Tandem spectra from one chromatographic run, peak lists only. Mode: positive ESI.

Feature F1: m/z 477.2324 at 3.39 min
110.0711 [4%] 115.0845 [4%] 120.0837 [4%] 129.1018 [4%] 130.0551 [4%] 136.0755 [11%] 147.0753 [4%] 159.0927 [5%]
173.1262 [5%] 187.1461 [4%] 201.1236 [4%] 214.0855 [4%] 215.1404 [6%] 221.0866 [4%] 229.1533 [6%] 234.1337 [3%]
260.1585 [3%] 269.1018 [4%] 283.1566 [3%] 284.1093 [4%] 376.1927 [4%] 477.2314 [100%]

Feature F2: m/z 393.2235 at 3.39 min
112.0881 [11%] 119.0505 [11%] 120.0806 [17%] 128.1080 [16%] 129.1045 [21%] 136.0764 [100%] 137.0809 [12%] 183.1136 [47%]
206.1280 [13%] 229.1507 [12%] 235.1078 [13%] 237.1278 [18%] 243.1300 [14%] 249.1607 [16%] 250.1593 [12%] 254.1612 [19%]
255.1440 [15%] 273.1234 [12%] 319.6901 [23%] 347.1902 [17%] 391.1922 [19%] 393.2221 [13%]

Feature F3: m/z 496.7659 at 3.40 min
120.0822 [100%] 129.1029 [49%] 136.0758 [23%] 158.0960 [17%] 185.1615 [14%] 186.1249 [29%] 187.1069 [16%] 201.1249 [23%]
203.1176 [75%] 204.1202 [23%] 215.1417 [17%] 217.1175 [96%] 251.1204 [60%] 267.1808 [23%] 281.1449 [17%] 285.1884 [26%]
300.1710 [15%] 354.2150 [19%] 384.2569 [20%] 398.2183 [18%] 416.2308 [19%] 494.2244 [23%]

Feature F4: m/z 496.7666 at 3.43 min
104.0512 [13%] 120.0810 [100%] 129.1033 [56%] 136.0779 [19%] 158.0956 [29%] 185.1661 [16%] 186.1229 [46%] 187.1079 [29%]
199.1078 [19%] 203.1183 [76%] 204.1218 [20%] 206.0975 [13%] 217.1184 [71%] 218.1199 [14%] 229.1540 [15%] 251.1211 [39%]
262.1169 [14%] 297.1098 [20%] 317.1665 [20%] 416.2310 [16%] 494.2276 [16%] 495.2345 [14%]

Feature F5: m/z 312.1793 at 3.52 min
110.0724 [100%] 111.0768 [9%] 120.0797 [8%] 129.1046 [9%] 138.0669 [8%] 141.1070 [8%] 143.1196 [18%] 178.1336 [7%]
179.1324 [8%] 214.1229 [6%] 223.1566 [27%] 224.1564 [6%] 234.1203 [15%] 241.1243 [6%] 245.1434 [7%] 251.1506 [18%]
262.1660 [10%] 264.1799 [7%] 290.1591 [30%] 308.1721 [33%] 308.2037 [6%] 309.1791 [6%]

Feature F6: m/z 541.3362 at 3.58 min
101.0722 [49%] 110.0722 [13%] 129.1030 [20%] 136.0770 [16%] 157.1320 [57%] 166.0547 [15%] 180.1077 [21%] 183.1506 [14%]
185.1269 [41%] 187.1438 [13%] 209.0918 [15%] 215.1388 [13%] 229.1549 [100%] 230.1570 [24%] 231.1174 [14%] 244.1317 [22%]
249.1247 [12%] 257.1291 [16%] 313.1851 [18%] 316.2783 [12%] 339.2031 [19%] 340.1904 [14%]

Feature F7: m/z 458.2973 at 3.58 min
110.0738 [31%] 112.0902 [21%] 117.1044 [26%] 120.0840 [25%] 136.0760 [100%] 156.0711 [29%] 157.1318 [23%] 178.0894 [44%]
183.1144 [28%] 185.1728 [27%] 187.1383 [34%] 196.1430 [23%] 200.1402 [25%] 201.1200 [24%] 211.1077 [30%] 215.1446 [46%]
225.1723 [26%] 228.1330 [70%] 229.1200 [30%] 243.1380 [22%] 285.0135 [28%] 341.2247 [24%]

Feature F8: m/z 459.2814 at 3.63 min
124.1177 [13%] 129.1023 [20%] 133.0874 [20%] 136.0761 [36%] 143.1216 [13%] 152.0694 [13%] 156.0138 [14%] 164.0729 [17%]
169.1363 [34%] 171.0662 [16%] 178.0871 [16%] 185.1675 [18%] 194.1061 [20%] 196.1414 [16%] 201.1238 [43%] 215.1399 [100%]
216.0950 [14%] 217.0797 [14%] 217.1402 [19%] 229.1150 [29%] 283.1126 [14%] 337.1675 [14%]

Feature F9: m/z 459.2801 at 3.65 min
120.0843 [18%] 123.0671 [18%] 129.1011 [21%] 151.0646 [22%] 154.0591 [16%] 158.0902 [16%] 159.0987 [22%] 164.0706 [16%]
166.0913 [15%] 169.1370 [32%] 172.1110 [17%] 173.0777 [15%] 173.1296 [18%] 187.1545 [17%] 201.1236 [29%] 215.1395 [100%]
216.1412 [19%] 217.1379 [23%] 217.1604 [17%] 228.1353 [19%] 229.1584 [21%] 337.1695 [16%]

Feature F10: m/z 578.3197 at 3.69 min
120.0853 [6%] 136.0772 [8%] 171.1124 [4%] 173.1311 [9%] 182.0807 [5%] 183.0846 [4%] 183.1121 [26%] 187.1086 [6%]
197.1316 [4%] 201.1248 [10%] 214.1560 [4%] 215.1407 [5%] 233.1322 [6%] 276.1787 [4%] 279.0908 [4%] 279.1349 [100%]
280.1377 [34%] 282.1816 [10%] 283.1787 [4%] 287.1385 [4%] 295.1528 [5%] 378.2064 [5%]

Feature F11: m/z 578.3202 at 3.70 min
136.0775 [7%] 156.0139 [4%] 169.1351 [5%] 173.1290 [9%] 183.1144 [31%] 187.1054 [4%] 187.1385 [5%] 196.1494 [5%]
197.1272 [7%] 201.1235 [12%] 214.1572 [4%] 216.1428 [4%] 229.1542 [5%] 233.1248 [5%] 254.1587 [4%] 279.1343 [100%]
280.1373 [29%] 282.1834 [13%] 295.1555 [5%] 307.0053 [7%] 378.2041 [10%] 543.2129 [4%]

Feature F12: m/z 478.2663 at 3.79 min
120.0819 [100%] 121.0856 [10%] 129.0663 [8%] 159.0895 [6%] 165.1030 [75%] 166.1042 [17%] 169.1316 [9%] 185.1638 [7%]
186.0890 [12%] 187.1048 [12%] 196.1426 [7%] 197.1286 [12%] 198.0912 [8%] 213.0877 [11%] 214.0867 [10%] 214.1143 [7%]
215.1408 [18%] 242.0788 [10%] 245.1235 [7%] 259.1076 [18%] 272.1255 [7%] 276.1351 [34%]

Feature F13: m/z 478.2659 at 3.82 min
120.0817 [100%] 121.0854 [20%] 127.0885 [14%] 129.0653 [24%] 129.1016 [20%] 136.0762 [30%] 156.0099 [16%] 165.1013 [55%]
183.1107 [16%] 187.1067 [18%] 219.0902 [14%] 235.1137 [14%] 242.0827 [16%] 248.1371 [19%] 249.1216 [14%] 259.1059 [16%]
263.1761 [14%] 276.1353 [40%] 475.2321 [26%] 475.3194 [31%] 476.2198 [17%] 476.2502 [14%]

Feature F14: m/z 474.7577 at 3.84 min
110.0695 [44%] 120.0824 [73%] 129.0663 [29%] 139.0975 [31%] 143.1180 [27%] 156.0141 [45%] 183.1129 [100%] 184.1140 [45%]
189.0704 [33%] 200.1308 [27%] 211.1106 [27%] 215.1395 [31%] 242.1480 [29%] 243.1350 [27%] 279.1298 [31%] 318.1716 [29%]
319.6941 [40%] 376.2130 [31%] 393.2271 [46%] 393.7257 [67%] 472.2284 [27%] 474.7526 [63%]

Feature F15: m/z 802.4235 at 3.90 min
120.0811 [11%] 185.1241 [6%] 187.1103 [5%] 228.1324 [5%] 235.1103 [6%] 240.0974 [8%] 242.1571 [12%] 260.1630 [5%]
268.1458 [5%] 287.1491 [12%] 359.1662 [4%] 387.1717 [6%] 398.1936 [6%] 399.2430 [4%] 434.0947 [5%] 517.1801 [6%]
524.1650 [4%] 542.6285 [5%] 543.2679 [5%] 544.2896 [4%] 689.3351 [14%] 802.4223 [100%]

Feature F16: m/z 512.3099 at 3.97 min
110.0737 [24%] 129.1029 [70%] 136.0764 [48%] 183.1157 [19%] 183.1491 [20%] 185.1280 [19%] 185.1639 [27%] 186.1214 [37%]
187.1064 [38%] 187.1411 [34%] 195.1142 [24%] 199.1086 [40%] 227.1028 [100%] 228.1062 [21%] 263.1354 [20%] 340.1867 [27%]
383.2266 [19%] 425.2649 [21%] 426.1943 [22%] 438.3042 [29%] 453.2022 [33%] 457.2660 [21%]

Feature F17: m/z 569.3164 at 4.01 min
116.0694 [7%] 127.0513 [9%] 137.0778 [8%] 172.0723 [28%] 181.0912 [9%] 201.1206 [7%] 219.1477 [7%] 229.1583 [10%]
240.1356 [21%] 255.1436 [14%] 269.1322 [6%] 283.1550 [7%] 315.1552 [9%] 336.1451 [6%] 340.1208 [6%] 351.2120 [9%]
352.1962 [25%] 369.2229 [15%] 471.2099 [7%] 497.2844 [11%] 567.2621 [7%] 569.3149 [100%]

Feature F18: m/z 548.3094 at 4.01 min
119.0475 [3%] 120.0826 [9%] 136.0767 [56%] 136.1022 [5%] 137.0816 [9%] 143.1194 [10%] 171.1140 [4%] 187.1060 [11%]
207.0560 [3%] 207.1263 [4%] 215.1388 [100%] 216.1412 [10%] 217.1478 [4%] 219.1500 [5%] 229.1550 [8%] 233.1276 [8%]
235.1192 [5%] 247.1431 [4%] 252.1103 [4%] 334.1761 [6%] 378.2032 [8%] 531.2458 [3%]

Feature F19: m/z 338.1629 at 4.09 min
110.0591 [34%] 110.0737 [29%] 113.1078 [27%] 120.0827 [100%] 143.1191 [77%] 145.0583 [24%] 152.0701 [29%] 159.0902 [38%]
170.0792 [25%] 173.1295 [35%] 185.0613 [26%] 188.1123 [30%] 196.1019 [32%] 204.1092 [24%] 214.1055 [35%] 229.1590 [35%]
231.1144 [31%] 232.1167 [29%] 233.1352 [24%] 247.0135 [28%] 291.1380 [35%] 331.2167 [29%]

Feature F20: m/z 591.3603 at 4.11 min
120.0800 [26%] 129.1080 [22%] 133.0883 [100%] 134.0867 [21%] 136.0754 [40%] 155.0794 [26%] 183.1518 [23%] 198.1278 [20%]
201.1242 [31%] 202.1205 [20%] 215.1389 [24%] 217.1183 [26%] 228.1319 [24%] 229.1569 [49%] 244.1306 [19%] 268.1309 [20%]
277.1507 [37%] 279.1331 [41%] 321.1307 [25%] 362.1726 [20%] 416.1315 [21%] 566.2151 [21%]

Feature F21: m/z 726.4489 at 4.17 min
129.1017 [22%] 129.1226 [16%] 133.0866 [100%] 175.0983 [19%] 177.1142 [49%] 181.0508 [20%] 187.1046 [23%] 216.1057 [17%]
221.1363 [40%] 233.1333 [20%] 235.1088 [20%] 274.1800 [16%] 278.1207 [20%] 300.2024 [17%] 328.1384 [18%] 398.1782 [17%]
437.2101 [21%] 459.1880 [18%] 552.0449 [20%] 709.4268 [23%] 710.4424 [16%] 726.4457 [18%]

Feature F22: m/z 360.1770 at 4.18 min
99.0427 [34%] 111.0474 [33%] 129.1034 [39%] 132.1015 [26%] 136.0756 [43%] 156.0822 [30%] 157.0985 [26%] 159.0955 [31%]
170.0625 [29%] 173.1261 [65%] 186.0922 [26%] 189.0438 [31%] 198.0877 [25%] 199.1796 [56%] 228.0301 [28%] 245.1841 [49%]
263.1356 [30%] 287.1454 [33%] 347.1655 [45%] 349.1826 [35%] 358.1649 [28%] 360.1775 [100%]

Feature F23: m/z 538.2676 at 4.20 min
119.0502 [5%] 120.0810 [6%] 132.0804 [5%] 136.0764 [100%] 137.0800 [15%] 143.1187 [11%] 146.0608 [5%] 159.0923 [8%]
171.1127 [20%] 188.0708 [49%] 189.0745 [5%] 191.0803 [7%] 205.0967 [34%] 206.1002 [6%] 207.1126 [8%] 208.1188 [4%]
235.1121 [4%] 306.1174 [5%] 323.1382 [5%] 368.1605 [31%] 369.1609 [8%] 538.2748 [4%]

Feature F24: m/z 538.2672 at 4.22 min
129.1036 [12%] 130.0708 [10%] 133.0667 [10%] 136.0768 [100%] 137.0777 [13%] 143.1193 [21%] 146.0602 [15%] 157.1324 [11%]
159.0921 [21%] 171.1126 [34%] 187.1059 [14%] 188.0720 [66%] 205.0972 [52%] 207.1130 [24%] 283.1443 [9%] 295.1617 [9%]
322.1501 [12%] 323.1407 [20%] 368.1626 [25%] 369.1700 [10%] 388.1717 [11%] 536.1816 [11%]

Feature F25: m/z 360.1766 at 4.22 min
129.1053 [33%] 130.0669 [20%] 136.0737 [35%] 162.0522 [20%] 166.0844 [26%] 173.1269 [30%] 177.1138 [23%] 182.1017 [20%]
185.1010 [21%] 199.1794 [100%] 199.2231 [19%] 207.9610 [20%] 215.0563 [22%] 218.0758 [25%] 220.0278 [25%] 244.1121 [25%]
284.1080 [23%] 288.1576 [19%] 313.2015 [25%] 337.2152 [20%] 358.2265 [25%] 360.1808 [23%]

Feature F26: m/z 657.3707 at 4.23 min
120.0804 [3%] 136.0741 [3%] 143.1202 [2%] 164.0723 [2%] 185.1255 [2%] 186.1221 [2%] 196.0972 [2%] 204.0985 [2%]
215.1406 [3%] 229.1547 [2%] 279.1665 [2%] 316.1904 [2%] 347.1563 [2%] 348.1530 [2%] 361.1696 [2%] 381.1462 [2%]
450.2107 [2%] 515.2092 [2%] 623.2603 [2%] 654.3342 [2%] 655.2515 [2%] 657.3707 [100%]

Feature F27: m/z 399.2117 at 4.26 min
110.0714 [52%] 119.0508 [33%] 120.0812 [100%] 121.0884 [31%] 129.1047 [52%] 136.0768 [66%] 144.0809 [38%] 147.1224 [39%]
159.0904 [50%] 162.0946 [35%] 201.1214 [35%] 204.0784 [32%] 207.1130 [45%] 210.1185 [34%] 275.1753 [45%] 287.1373 [31%]
314.1381 [36%] 349.1822 [35%] 393.2163 [38%] 396.7043 [35%] 397.2040 [40%] 399.2146 [79%]

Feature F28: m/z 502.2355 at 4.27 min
104.0527 [7%] 120.0831 [9%] 136.0751 [5%] 155.0826 [12%] 159.0605 [12%] 159.0956 [5%] 160.0415 [6%] 167.0812 [7%]
183.1532 [8%] 213.1203 [8%] 226.0807 [5%] 229.0638 [6%] 229.1551 [100%] 230.1584 [23%] 256.0738 [13%] 258.1494 [5%]
274.0898 [7%] 309.1484 [36%] 310.0846 [6%] 310.1467 [11%] 326.1180 [5%] 485.2049 [9%]

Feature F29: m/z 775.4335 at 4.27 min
110.0698 [3%] 120.0828 [3%] 129.1027 [3%] 167.0580 [2%] 182.0830 [3%] 229.1561 [4%] 318.1520 [3%] 321.0728 [2%]
331.1596 [3%] 344.1652 [3%] 368.2171 [2%] 437.2137 [3%] 449.2443 [3%] 452.2380 [3%] 457.2517 [2%] 481.1515 [3%]
503.7122 [2%] 540.1615 [2%] 578.8250 [2%] 585.8330 [2%] 773.3170 [3%] 775.4348 [100%]

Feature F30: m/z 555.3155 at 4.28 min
120.0801 [38%] 136.0819 [11%] 139.0900 [11%] 155.1194 [10%] 159.0933 [10%] 166.0880 [10%] 182.0819 [14%] 187.1140 [13%]
199.1823 [19%] 207.0752 [10%] 214.1564 [12%] 217.1191 [26%] 227.1766 [28%] 229.1552 [100%] 230.1575 [21%] 240.1071 [10%]
282.1427 [15%] 301.1445 [12%] 316.1201 [10%] 355.1571 [10%] 365.2241 [10%] 513.2040 [10%]

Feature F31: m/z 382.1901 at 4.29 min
120.0814 [49%] 121.0860 [11%] 129.1027 [10%] 132.1046 [8%] 136.0783 [8%] 139.0532 [8%] 156.1374 [10%] 166.0843 [10%]
183.0868 [8%] 183.1488 [8%] 191.1195 [16%] 219.1125 [9%] 261.1354 [8%] 287.1452 [11%] 288.1526 [7%] 291.0742 [7%]
305.1595 [8%] 335.6593 [7%] 347.1664 [10%] 349.1868 [10%] 379.6831 [15%] 382.1890 [100%]

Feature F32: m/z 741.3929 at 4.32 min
109.9363 [1%] 183.1217 [1%] 185.1284 [1%] 196.0977 [2%] 200.0998 [1%] 211.1438 [1%] 215.1404 [1%] 244.0980 [1%]
267.1357 [1%] 270.1305 [1%] 303.2065 [1%] 344.1649 [1%] 381.1718 [1%] 395.1600 [1%] 414.1924 [1%] 438.1171 [1%]
438.1962 [1%] 509.8111 [1%] 568.7071 [1%] 691.5734 [1%] 737.7828 [1%] 741.3912 [100%]

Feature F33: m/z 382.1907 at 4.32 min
120.0824 [100%] 136.0778 [29%] 166.0865 [36%] 183.1528 [26%] 189.0468 [21%] 191.1199 [43%] 196.0972 [20%] 205.0905 [14%]
217.1065 [35%] 219.1063 [17%] 244.1047 [17%] 305.1556 [28%] 313.2040 [19%] 323.1025 [15%] 323.1479 [15%] 331.1640 [25%]
338.1816 [18%] 345.0919 [15%] 379.1731 [19%] 379.6812 [14%] 380.1812 [16%] 382.1912 [60%]

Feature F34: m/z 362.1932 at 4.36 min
110.0663 [74%] 120.0807 [100%] 126.0538 [50%] 130.0620 [66%] 136.0746 [73%] 148.0691 [94%] 169.0756 [51%] 183.0517 [53%]
186.0910 [52%] 191.0355 [52%] 193.0988 [60%] 213.0341 [55%] 218.0843 [69%] 226.1313 [52%] 235.1092 [78%] 239.1068 [55%]
246.0495 [59%] 267.1104 [62%] 268.1543 [55%] 277.0878 [68%] 299.1315 [73%] 302.2139 [62%]

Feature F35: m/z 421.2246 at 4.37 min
136.0769 [17%] 153.0737 [19%] 159.0966 [21%] 167.0656 [24%] 187.1160 [18%] 192.0322 [24%] 251.1505 [21%] 257.0905 [24%]
283.1355 [17%] 295.2054 [18%] 298.1319 [27%] 349.1841 [19%] 350.1878 [27%] 360.1220 [20%] 375.2102 [17%] 393.2163 [18%]
405.2085 [19%] 418.2168 [30%] 418.7148 [20%] 419.1576 [17%] 419.2193 [23%] 421.2228 [100%]

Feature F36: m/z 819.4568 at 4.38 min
108.9506 [4%] 147.1222 [4%] 186.1330 [4%] 196.1015 [7%] 200.1418 [5%] 213.1107 [4%] 224.0972 [5%] 237.1393 [4%]
243.0188 [4%] 342.1257 [5%] 414.2350 [4%] 427.2304 [4%] 536.2524 [4%] 600.2135 [4%] 607.1850 [5%] 631.2157 [4%]
660.9067 [4%] 729.4158 [4%] 816.3547 [6%] 816.3974 [6%] 817.3496 [6%] 819.4579 [100%]

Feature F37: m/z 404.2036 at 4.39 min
120.0820 [13%] 133.0869 [7%] 147.1151 [4%] 159.0909 [7%] 161.0615 [4%] 187.1424 [5%] 214.1030 [4%] 233.0701 [5%]
251.1108 [4%] 277.0927 [6%] 284.0729 [4%] 287.1472 [5%] 305.1613 [7%] 347.1667 [6%] 350.1817 [5%] 375.2025 [6%]
391.1930 [8%] 393.2100 [5%] 401.1936 [11%] 401.6991 [17%] 402.2012 [9%] 404.2039 [100%]

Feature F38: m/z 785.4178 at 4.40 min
120.0858 [1%] 133.0861 [1%] 175.0909 [1%] 177.1117 [1%] 196.0990 [1%] 213.1167 [1%] 244.1313 [1%] 299.1840 [1%]
300.1991 [1%] 329.1188 [1%] 443.2452 [1%] 469.2807 [1%] 474.3127 [1%] 531.6548 [1%] 585.1851 [1%] 589.1329 [1%]
626.3511 [1%] 782.4362 [1%] 782.4854 [1%] 783.0701 [1%] 783.1702 [1%] 785.4174 [100%]

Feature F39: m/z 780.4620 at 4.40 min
111.0466 [23%] 117.1000 [16%] 125.0593 [16%] 131.0690 [23%] 133.0869 [100%] 137.0616 [14%] 155.0712 [43%] 156.0687 [14%]
173.0822 [14%] 177.1140 [84%] 199.0908 [24%] 221.1361 [23%] 261.1392 [14%] 287.1509 [16%] 305.1567 [22%] 306.1695 [16%]
351.1786 [14%] 393.2165 [14%] 397.1783 [16%] 763.4366 [52%] 764.4499 [18%] 780.4625 [43%]

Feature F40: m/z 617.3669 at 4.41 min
110.0721 [7%] 120.0810 [8%] 129.0995 [5%] 130.0502 [7%] 131.0839 [12%] 136.0775 [11%] 147.0765 [18%] 159.0779 [14%]
185.0910 [6%] 201.1257 [6%] 229.1557 [22%] 230.1598 [7%] 233.1661 [19%] 237.1334 [6%] 244.1307 [100%] 245.1327 [11%]
246.1153 [5%] 261.1582 [18%] 350.2223 [6%] 391.2169 [7%] 472.2786 [7%] 583.3527 [5%]

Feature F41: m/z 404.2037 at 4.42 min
99.0448 [19%] 110.0703 [12%] 120.0818 [26%] 129.1014 [11%] 136.0766 [17%] 138.0914 [13%] 169.1376 [12%] 177.0513 [11%]
185.0998 [11%] 199.0952 [11%] 212.0400 [14%] 217.1064 [12%] 226.1175 [20%] 253.1670 [14%] 255.1100 [12%] 255.1312 [11%]
268.1664 [11%] 278.2003 [12%] 305.1475 [17%] 375.2037 [14%] 401.7094 [12%] 404.2061 [100%]

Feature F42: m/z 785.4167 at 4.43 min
92.0726 [2%] 129.1048 [3%] 133.0848 [2%] 136.0731 [2%] 155.0747 [2%] 160.0950 [2%] 177.1008 [2%] 196.0920 [2%]
229.1532 [3%] 274.1126 [2%] 325.1495 [2%] 363.1860 [2%] 392.2017 [2%] 462.1880 [2%] 499.2754 [1%] 527.1268 [2%]
547.2915 [2%] 588.3299 [2%] 781.6687 [2%] 783.2255 [2%] 783.3246 [2%] 785.4170 [100%]

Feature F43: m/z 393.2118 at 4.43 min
110.0759 [10%] 117.0745 [10%] 118.0650 [17%] 120.0818 [22%] 129.1025 [13%] 130.0661 [13%] 137.0609 [10%] 144.0822 [9%]
157.1316 [10%] 164.0703 [19%] 190.0863 [100%] 195.1074 [11%] 233.1650 [10%] 234.1649 [10%] 271.1223 [13%] 279.1713 [9%]
349.1831 [11%] 351.1718 [84%] 375.2049 [11%] 376.2163 [11%] 391.1922 [10%] 393.2150 [17%]

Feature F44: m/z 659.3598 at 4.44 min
120.0843 [11%] 147.0786 [12%] 157.0617 [26%] 159.0773 [20%] 175.0721 [21%] 199.1081 [9%] 226.1540 [34%] 228.0972 [34%]
229.1548 [100%] 230.1577 [13%] 246.1099 [23%] 268.1330 [11%] 305.1462 [8%] 313.1827 [11%] 315.1323 [10%] 329.1920 [9%]
333.1378 [20%] 355.1664 [9%] 376.2256 [10%] 493.7945 [8%] 593.3361 [8%] 610.3549 [9%]

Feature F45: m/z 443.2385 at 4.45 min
110.0717 [12%] 119.0518 [13%] 120.0812 [35%] 121.0858 [11%] 136.0771 [55%] 137.0829 [13%] 159.0930 [10%] 173.1286 [14%]
210.1108 [10%] 251.0873 [11%] 261.1313 [13%] 283.1469 [12%] 290.1589 [15%] 305.1575 [15%] 308.1740 [18%] 347.2033 [10%]
349.1863 [13%] 405.2167 [16%] 440.2260 [19%] 440.7349 [20%] 441.2381 [21%] 443.2367 [100%]

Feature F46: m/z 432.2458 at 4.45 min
114.0602 [48%] 120.0818 [91%] 129.1038 [62%] 130.0664 [62%] 133.0855 [100%] 136.0735 [66%] 157.1324 [49%] 177.1023 [62%]
177.1199 [55%] 180.0724 [49%] 251.1074 [51%] 261.1327 [46%] 263.1432 [82%] 291.0703 [47%] 305.1584 [55%] 317.1561 [65%]
349.1835 [75%] 350.1981 [54%] 361.1861 [47%] 393.2087 [93%] 394.2126 [51%] 405.2152 [59%]

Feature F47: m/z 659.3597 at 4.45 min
120.0820 [15%] 129.1030 [40%] 147.0756 [13%] 157.0616 [30%] 157.0974 [20%] 159.0780 [16%] 175.0706 [25%] 201.1246 [14%]
226.1558 [58%] 228.0978 [55%] 229.1555 [100%] 246.1070 [27%] 268.1292 [17%] 295.1794 [19%] 323.1274 [13%] 325.2240 [17%]
333.1417 [29%] 412.2537 [19%] 430.2046 [14%] 513.2976 [13%] 592.3412 [14%] 593.3574 [13%]

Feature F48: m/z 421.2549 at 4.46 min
108.0800 [24%] 110.0737 [27%] 120.0829 [30%] 133.0874 [22%] 139.0858 [27%] 146.0607 [23%] 168.1006 [77%] 171.0724 [21%]
191.1160 [21%] 194.1045 [40%] 233.0672 [24%] 233.0873 [25%] 251.1503 [30%] 259.1415 [31%] 277.1556 [100%] 279.1248 [28%]
295.1154 [22%] 295.1652 [83%] 296.1651 [53%] 299.1528 [28%] 322.0742 [21%] 421.2526 [61%]

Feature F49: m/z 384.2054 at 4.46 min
120.0806 [47%] 126.0933 [36%] 136.0790 [33%] 138.0904 [31%] 140.1043 [48%] 148.0763 [54%] 164.0719 [35%] 166.0857 [46%]
170.1163 [72%] 171.1189 [35%] 176.0716 [32%] 180.1082 [59%] 182.0813 [40%] 189.0410 [28%] 208.0976 [45%] 227.0606 [27%]
233.0587 [29%] 240.1230 [100%] 248.0864 [29%] 249.1590 [28%] 259.1429 [42%] 384.2035 [54%]

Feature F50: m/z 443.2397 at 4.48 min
91.0551 [15%] 110.0725 [43%] 120.0820 [32%] 133.0871 [14%] 136.0764 [100%] 137.0820 [14%] 138.0915 [13%] 152.0678 [13%]
173.1299 [33%] 178.0849 [14%] 185.1653 [17%] 244.1557 [14%] 249.1600 [13%] 251.1505 [20%] 290.1613 [22%] 308.1723 [51%]
309.1803 [15%] 419.2279 [14%] 421.2654 [14%] 440.7312 [18%] 441.2755 [19%] 443.2396 [81%]

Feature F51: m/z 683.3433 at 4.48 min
120.0824 [85%] 157.0999 [35%] 185.0934 [58%] 187.1101 [22%] 215.1374 [41%] 217.1333 [81%] 219.1518 [52%] 229.1561 [32%]
243.1328 [31%] 245.1306 [50%] 247.1475 [42%] 253.1199 [42%] 284.1601 [21%] 330.2089 [27%] 331.1613 [30%] 332.1633 [32%]
350.1693 [100%] 351.1732 [38%] 419.1930 [29%] 437.2044 [36%] 607.2696 [22%] 683.3365 [28%]

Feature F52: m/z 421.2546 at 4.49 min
120.0831 [88%] 129.1039 [40%] 133.0872 [100%] 144.0784 [36%] 188.0720 [38%] 189.0447 [76%] 194.1140 [50%] 215.1351 [46%]
227.1013 [45%] 251.0815 [60%] 261.1315 [47%] 277.0963 [52%] 295.1628 [52%] 303.1416 [37%] 321.1216 [36%] 347.1682 [40%]
349.1829 [67%] 375.2017 [40%] 391.1961 [80%] 401.1938 [80%] 419.2259 [43%] 421.2547 [38%]

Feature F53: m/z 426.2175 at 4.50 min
120.0818 [4%] 133.0869 [3%] 145.0172 [3%] 157.1340 [4%] 164.0700 [3%] 180.1014 [4%] 183.0788 [4%] 210.1150 [13%]
270.1388 [4%] 287.1597 [3%] 304.1481 [3%] 305.1457 [4%] 331.1748 [4%] 347.1723 [5%] 349.1837 [4%] 391.1951 [3%]
393.2102 [5%] 401.6934 [3%] 423.2022 [6%] 423.7154 [4%] 424.2141 [5%] 426.2167 [100%]

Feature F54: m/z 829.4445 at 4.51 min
101.0653 [1%] 133.0845 [2%] 134.0890 [1%] 147.1151 [2%] 155.0703 [2%] 180.1001 [2%] 189.1255 [1%] 212.1010 [1%]
229.1563 [2%] 287.1508 [1%] 339.1816 [1%] 343.2596 [1%] 348.7575 [1%] 419.6720 [1%] 499.1675 [1%] 506.1733 [1%]
536.9758 [1%] 548.4739 [1%] 717.1478 [1%] 808.3163 [2%] 809.5169 [1%] 829.4444 [100%]

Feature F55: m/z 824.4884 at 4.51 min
111.0433 [28%] 131.0703 [18%] 133.0866 [92%] 134.0895 [61%] 155.0707 [66%] 173.0828 [54%] 175.0987 [27%] 177.1113 [100%]
199.0969 [25%] 217.1096 [19%] 221.1393 [49%] 243.1262 [19%] 261.1384 [20%] 305.1590 [21%] 327.2163 [28%] 350.1807 [17%]
375.2018 [17%] 483.2553 [19%] 484.2435 [19%] 807.4553 [34%] 808.4583 [21%] 824.4841 [64%]

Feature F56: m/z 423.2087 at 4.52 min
99.0476 [39%] 120.0802 [72%] 136.0769 [30%] 161.0648 [28%] 188.0739 [29%] 189.0478 [26%] 205.0901 [36%] 210.1139 [65%]
220.0279 [24%] 227.1071 [23%] 233.0695 [75%] 270.1151 [29%] 277.0930 [27%] 331.1735 [24%] 347.1679 [47%] 349.1817 [24%]
375.2001 [28%] 379.1783 [24%] 393.2109 [72%] 401.1940 [31%] 419.2278 [35%] 423.2070 [100%]

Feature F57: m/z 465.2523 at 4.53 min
120.0834 [14%] 133.0843 [7%] 173.1257 [10%] 177.1152 [8%] 217.0999 [9%] 253.1065 [7%] 261.1288 [10%] 289.0947 [8%]
305.1565 [9%] 306.1601 [7%] 349.1828 [7%] 361.1762 [6%] 393.2077 [15%] 418.2043 [7%] 437.2408 [19%] 438.2454 [7%]
449.2325 [13%] 450.3042 [7%] 462.2430 [21%] 462.7419 [31%] 463.1902 [8%] 465.2512 [100%]

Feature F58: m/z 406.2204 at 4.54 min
96.0495 [12%] 102.0681 [15%] 120.0834 [33%] 129.0587 [14%] 132.0835 [14%] 133.0843 [13%] 136.0761 [33%] 144.0812 [14%]
155.1219 [13%] 171.1193 [13%] 173.1302 [16%] 177.1103 [13%] 181.1073 [15%] 195.1127 [13%] 202.1232 [14%] 208.0934 [13%]
226.1464 [12%] 255.1401 [13%] 259.1066 [12%] 286.1239 [12%] 404.6964 [14%] 406.2216 [100%]

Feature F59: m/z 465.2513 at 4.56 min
98.0606 [20%] 120.0787 [30%] 132.1035 [19%] 133.0878 [24%] 134.0629 [20%] 173.1303 [57%] 180.1014 [26%] 192.1080 [21%]
199.1077 [19%] 199.1771 [19%] 200.1196 [26%] 207.0554 [20%] 227.1068 [19%] 263.1063 [23%] 305.1608 [24%] 349.1822 [20%]
393.2130 [25%] 437.2325 [27%] 462.2410 [36%] 462.7520 [24%] 463.2625 [36%] 465.2524 [100%]

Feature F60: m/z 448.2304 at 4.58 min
120.0835 [3%] 126.0570 [5%] 136.0771 [3%] 173.1303 [4%] 180.1045 [4%] 233.0678 [3%] 245.1848 [4%] 261.1288 [3%]
305.1575 [3%] 347.1647 [4%] 349.1830 [4%] 365.1581 [3%] 391.1948 [6%] 393.2093 [6%] 419.2187 [3%] 423.7099 [3%]
435.2231 [5%] 436.2190 [4%] 437.2361 [6%] 445.2203 [7%] 445.7190 [6%] 448.2297 [100%]

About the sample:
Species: Homo sapiens
Mass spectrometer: maXis
Study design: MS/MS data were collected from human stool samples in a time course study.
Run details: method: maXis instrument, MS/MS; material: stool
Project: Human Stool Study from Human Stool
MassIVE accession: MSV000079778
